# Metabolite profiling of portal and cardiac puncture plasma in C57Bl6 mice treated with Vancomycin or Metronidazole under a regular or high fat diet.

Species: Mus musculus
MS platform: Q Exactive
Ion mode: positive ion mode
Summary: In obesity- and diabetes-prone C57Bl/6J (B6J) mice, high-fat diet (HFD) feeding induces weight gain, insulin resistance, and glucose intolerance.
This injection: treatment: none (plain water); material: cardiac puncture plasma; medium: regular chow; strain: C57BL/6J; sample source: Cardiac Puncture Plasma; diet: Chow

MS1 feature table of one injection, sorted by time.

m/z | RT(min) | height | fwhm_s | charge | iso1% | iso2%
492.210 | 1.90 | 3.9e5 | 4 | - | - | -
71.085 | 1.90 | 3.6e5 | 2 | - | - | -
359.157 | 1.90 | 3.0e5 | 3 | - | - | -
228.230 | 1.90 | 1.8e5 | 4 | - | - | -
336.308 | 1.90 | 2.4e6 | 2 | 1 | 21 | -
361.173 | 1.90 | 1.5e6 | 2 | 1 | 23 | -
249.204 | 1.90 | 8.6e5 | 2 | - | - | -
260.148 | 1.90 | 7.0e5 | 3 | - | - | -
219.121 | 1.90 | 6.1e5 | 4 | - | - | -
358.145 | 1.90 | 5.5e5 | 3 | - | - | -
261.204 | 1.90 | 5.2e5 | 3 | - | - | -
393.163 | 1.90 | 3.4e5 | 2 | - | - | -
226.106 | 1.90 | 3.3e5 | 3 | - | - | -
347.203 | 1.90 | 2.7e5 | 3 | - | - | -
599.245 | 1.90 | 2.6e5 | 3 | - | - | -
229.105 | 1.90 | 2.5e5 | 3 | - | - | -
448.230 | 1.90 | 2.4e5 | 3 | - | - | -
508.204 | 1.90 | 2.3e5 | 2 | - | - | -
414.318 | 1.90 | 2.1e5 | 1 | - | - | -
159.981 | 1.90 | 1.9e5 | 6 | - | - | -
232.153 | 1.91 | 2.6e6 | 2 | 1 | 9 | -
209.077 | 1.91 | 2.3e6 | 2 | - | - | -
631.271 | 1.91 | 9.0e5 | 2 | - | - | -
127.111 | 1.91 | 8.5e5 | 2 | - | - | -
81.069 | 1.91 | 8.3e5 | 3 | - | - | -
401.250 | 1.91 | 3.2e5 | 3 | - | - | -
387.199 | 1.91 | 2.9e5 | 2 | - | - | -
118.085 | 1.91 | 2.7e5 | 2 | - | - | -
285.121 | 1.91 | 2.4e5 | 5 | - | - | -
346.165 | 1.91 | 2.1e6 | 2 | 1 | 16 | -
95.085 | 1.91 | 1.8e6 | 2 | - | - | -
224.036 | 1.91 | 1.3e6 | 2 | 1 | 12 | -
313.160 | 1.91 | 1.1e6 | 2 | - | - | -
414.171 | 1.91 | 1.1e6 | 2 | 1 | 24 | -
237.147 | 1.91 | 9.6e5 | 2 | - | - | -
105.069 | 1.91 | 8.6e5 | 2 | - | - | -
125.059 | 1.91 | 7.5e5 | 2 | - | - | -
118.064 | 1.91 | 7.1e5 | 7 | - | - | -
258.168 | 1.91 | 5.2e5 | 3 | - | - | -
336.323 | 1.91 | 5.2e5 | 2 | - | - | -
133.064 | 1.91 | 5.0e5 | 3 | - | - | -
371.121 | 1.91 | 4.1e5 | 2 | - | - | -
647.152 | 1.91 | 4.0e5 | 2 | - | - | -
359.204 | 1.91 | 4.0e5 | 3 | - | - | -
441.245 | 1.91 | 3.1e5 | 3 | - | - | -
464.215 | 1.91 | 2.8e5 | 2 | - | - | -
387.235 | 1.91 | 2.8e5 | 2 | - | - | -
331.126 | 1.91 | 2.6e5 | 3 | - | - | -
627.239 | 1.91 | 2.5e5 | 4 | - | - | -
297.204 | 1.91 | 2.4e5 | 3 | - | - | -
95.049 | 1.91 | 2.4e5 | 3 | - | - | -
345.188 | 1.91 | 2.1e5 | 3 | - | - | -
377.323 | 1.91 | 2.1e5 | 3 | - | - | -
200.091 | 1.91 | 1.9e5 | 5 | - | - | -
253.178 | 1.91 | 1.9e5 | 3 | - | - | -
413.214 | 1.91 | 1.9e5 | 3 | - | - | -
196.104 | 1.91 | 1.8e5 | 3 | - | - | -
155.069 | 1.92 | 1.8e6 | 5 | - | - | -
432.181 | 1.92 | 9.3e5 | 2 | 1 | 32 | -
166.085 | 1.92 | 9.1e5 | 3 | - | - | -
177.090 | 1.92 | 9.0e5 | 4 | 1 | 18 | -
283.188 | 1.92 | 7.7e5 | 2 | - | - | -
257.137 | 1.92 | 7.6e5 | 3 | - | - | -
233.173 | 1.92 | 5.1e5 | 2 | - | - | -
422.381 | 1.92 | 5.1e5 | 2 | - | - | -
79.054 | 1.92 | 3.9e5 | 3 | - | - | -
303.178 | 1.92 | 3.8e5 | 4 | - | - | -
97.064 | 1.92 | 3.4e5 | 4 | - | - | -
215.163 | 1.92 | 3.0e5 | 3 | - | - | -
431.224 | 1.92 | 2.0e5 | 4 | - | - | -
373.219 | 1.92 | 1.9e5 | 3 | - | - | -
394.313 | 1.92 | 1.8e5 | 2 | - | - | -
101.023 | 1.92 | 1.8e5 | 1 | - | - | -
235.168 | 1.92 | 1.8e5 | 1 | - | - | -
294.189 | 1.92 | 8.8e5 | 2 | - | - | -
209.116 | 1.92 | 6.4e5 | 8 | - | - | -
247.189 | 1.92 | 5.0e5 | 2 | - | - | -
347.157 | 1.92 | 3.8e5 | 3 | - | - | -
299.145 | 1.92 | 3.5e5 | 2 | - | - | -
731.521 | 1.92 | 2.8e5 | 2 | - | - | -
223.168 | 1.92 | 2.1e5 | 3 | - | - | -
271.152 | 1.92 | 2.8e6 | 3 | 1 | 15 | -
277.162 | 1.92 | 2.4e6 | 2 | 1 | 16 | -
289.162 | 1.92 | 1.4e6 | 2 | 1 | 11 | -
253.118 | 1.92 | 1.4e6 | 2 | - | - | -
380.334 | 1.92 | 1.2e6 | 2 | 1 | 20 | -
394.350 | 1.92 | 1.2e6 | 2 | 1 | 22 | -
183.101 | 1.92 | 1.1e6 | 7 | - | - | -
269.173 | 1.92 | 1.0e6 | 6 | 1 | 21 | -
408.365 | 1.92 | 1.0e6 | 2 | 1 | 22 | -
248.147 | 1.92 | 1.0e6 | 4 | - | - | -
234.132 | 1.92 | 1.0e6 | 2 | - | - | -
139.075 | 1.92 | 8.4e5 | 4 | - | - | -
256.225 | 1.92 | 6.1e5 | 2 | - | - | -
280.173 | 1.92 | 5.0e5 | 2 | - | - | -
345.142 | 1.92 | 4.4e5 | 3 | - | - | -
209.152 | 1.92 | 4.1e5 | 3 | - | - | -
191.106 | 1.92 | 3.8e5 | 3 | - | - | -
363.307 | 1.92 | 3.7e5 | 2 | - | - | -
306.188 | 1.92 | 3.5e5 | 3 | - | - | -
386.140 | 1.92 | 3.2e5 | 3 | - | - | -
197.153 | 1.92 | 2.7e5 | 3 | - | - | -
375.152 | 1.92 | 2.7e5 | 2 | - | - | -
293.193 | 1.92 | 2.6e5 | 1 | - | - | -
391.339 | 1.92 | 2.1e5 | 1 | - | - | -
253.103 | 1.92 | 2.0e5 | 1 | - | - | -
783.583 | 1.92 | 1.9e5 | 2 | - | - | -
333.142 | 1.93 | 2.3e6 | 2 | 1 | 22 | -
615.427 | 1.93 | 2.3e6 | 2 | 1 | 38 | 11
498.285 | 1.93 | 2.2e6 | 2 | 1 | 34 | -
480.275 | 1.93 | 2.0e6 | 2 | 1 | 36 | -
76.272 | 1.93 | 1.6e6 | 1 | - | - | -
243.121 | 1.93 | 1.4e6 | 5 | - | - | -
389.151 | 1.93 | 1.1e6 | 2 | - | - | -
195.101 | 1.93 | 1.1e6 | 5 | - | - | -
361.137 | 1.93 | 1.0e6 | 2 | - | - | -
76.271 | 1.93 | 9.8e5 | 2 | - | - | -
755.553 | 1.93 | 7.9e5 | 2 | 1 | 51 | -
370.059 | 1.93 | 7.5e5 | 2 | - | - | -
173.116 | 1.93 | 6.6e5 | 7 | - | - | -
167.069 | 1.93 | 6.6e5 | 7 | - | - | -
438.376 | 1.93 | 6.5e5 | 2 | 1 | 32 | -
645.286 | 1.93 | 6.1e5 | 2 | 1 | 40 | -
452.391 | 1.93 | 5.6e5 | 2 | - | - | -
784.659 | 1.93 | 5.1e5 | 2 | 1 | 55 | -
424.303 | 1.93 | 5.1e5 | 2 | - | - | -
708.445 | 1.93 | 5.1e5 | 3 | 1 | 53 | -
559.170 | 1.93 | 4.6e5 | 2 | - | - | -
540.231 | 1.93 | 3.9e5 | 2 | - | - | -
205.106 | 1.93 | 3.7e5 | 2 | - | - | -
673.280 | 1.93 | 3.4e5 | 4 | 1 | 51 | -
391.147 | 1.93 | 3.3e5 | 2 | - | - | -
344.150 | 1.93 | 3.3e5 | 2 | - | - | -
149.095 | 1.93 | 3.2e5 | 3 | - | - | -
210.111 | 1.93 | 3.2e5 | 3 | - | - | -
377.168 | 1.93 | 2.9e5 | 2 | - | - | -
181.121 | 1.93 | 2.8e5 | 5 | - | - | -
175.147 | 1.93 | 2.7e5 | 2 | - | - | -
511.346 | 1.93 | 2.7e5 | 2 | - | - | -
285.130 | 1.93 | 2.5e5 | 2 | - | - | -
462.264 | 1.93 | 2.3e5 | 3 | - | - | -
734.571 | 1.93 | 2.2e5 | 1 | - | - | -
782.642 | 1.93 | 2.1e5 | 2 | - | - | -
235.152 | 1.93 | 2.1e5 | 2 | - | - | -
313.116 | 1.93 | 1.9e5 | 3 | - | - | -
174.083 | 1.93 | 1.9e5 | 4 | - | - | -
389.266 | 1.93 | 1.9e5 | 2 | - | - | -
167.019 | 1.93 | 1.8e5 | 3 | - | - | -
343.162 | 1.93 | 1.8e5 | 2 | - | - | -
244.189 | 1.93 | 1.9e6 | 2 | 1 | 17 | -
226.179 | 1.93 | 1.5e6 | 2 | 1 | 11 | -
668.453 | 1.93 | 1.3e6 | 2 | 1 | 35 | -
279.091 | 1.93 | 1.2e6 | 2 | 1 | 23 | -
263.147 | 1.93 | 1.1e6 | 3 | 1 | 13 | -
342.064 | 1.93 | 1.0e6 | 2 | - | - | -
424.360 | 1.93 | 7.4e5 | 2 | 1 | 20 | -
700.566 | 1.93 | 6.0e5 | 2 | 1 | 38 | -
193.158 | 1.93 | 5.6e5 | 2 | - | - | -
683.127 | 1.93 | 5.3e5 | 4 | 1 | 33 | -
76.384 | 1.93 | 5.1e5 | 2 | - | - | -
738.527 | 1.93 | 4.6e5 | 2 | 1 | 44 | -
287.194 | 1.93 | 4.2e5 | 3 | - | - | -
613.260 | 1.93 | 4.1e5 | 3 | - | - | -
152.070 | 1.93 | 3.5e5 | 6 | - | - | -
466.407 | 1.93 | 3.4e5 | 2 | - | - | -
496.270 | 1.93 | 3.4e5 | 2 | - | - | -
244.225 | 1.93 | 3.3e5 | 2 | - | - | -
154.085 | 1.93 | 3.1e5 | 3 | - | - | -
261.131 | 1.93 | 3.0e5 | 4 | - | - | -
216.194 | 1.93 | 2.7e5 | 3 | - | - | -
265.080 | 1.93 | 2.5e5 | 3 | - | - | -
179.142 | 1.93 | 2.4e5 | 2 | - | - | -
198.111 | 1.93 | 2.4e5 | 2 | - | - | -
496.418 | 1.93 | 2.3e5 | 2 | - | - | -
76.382 | 1.93 | 2.3e5 | 2 | - | - | -
433.091 | 1.93 | 2.2e5 | 2 | - | - | -
112.075 | 1.93 | 2.0e5 | 3 | - | - | -
167.046 | 1.93 | 2.0e5 | 2 | - | - | -
186.148 | 1.93 | 2.0e5 | 2 | - | - | -
581.236 | 1.93 | 1.8e5 | 1 | - | - | -
133.100 | 1.93 | 1.7e5 | 3 | - | - | -
270.204 | 1.93 | 1.7e5 | 2 | - | - | -
247.073 | 1.93 | 1.7e5 | 4 | - | - | -
258.058 | 1.94 | 1.6e6 | 2 | 1 | 14 | -
211.168 | 1.94 | 7.5e5 | 2 | - | - | -
242.210 | 1.94 | 6.7e5 | 3 | - | - | -
198.051 | 1.94 | 6.2e5 | 2 | - | - | -
198.075 | 1.94 | 4.6e5 | 2 | - | - | -
212.090 | 1.94 | 4.2e5 | 4 | - | - | -
172.169 | 1.94 | 3.3e5 | 2 | - | - | -
300.287 | 1.94 | 3.0e5 | 2 | - | - | -
224.184 | 1.94 | 3.0e5 | 5 | - | - | -
482.402 | 1.94 | 2.6e5 | 2 | - | - | -
200.163 | 1.94 | 2.5e5 | 2 | - | - | -
115.075 | 1.94 | 2.4e5 | 4 | - | - | -
397.380 | 1.94 | 2.3e5 | 2 | - | - | -
256.189 | 1.94 | 2.1e5 | 2 | - | - | -
132.101 | 1.94 | 2.1e5 | 5 | - | - | -
325.037 | 1.94 | 2.0e5 | 1 | - | - | -
169.121 | 1.94 | 1.9e5 | 4 | - | - | -
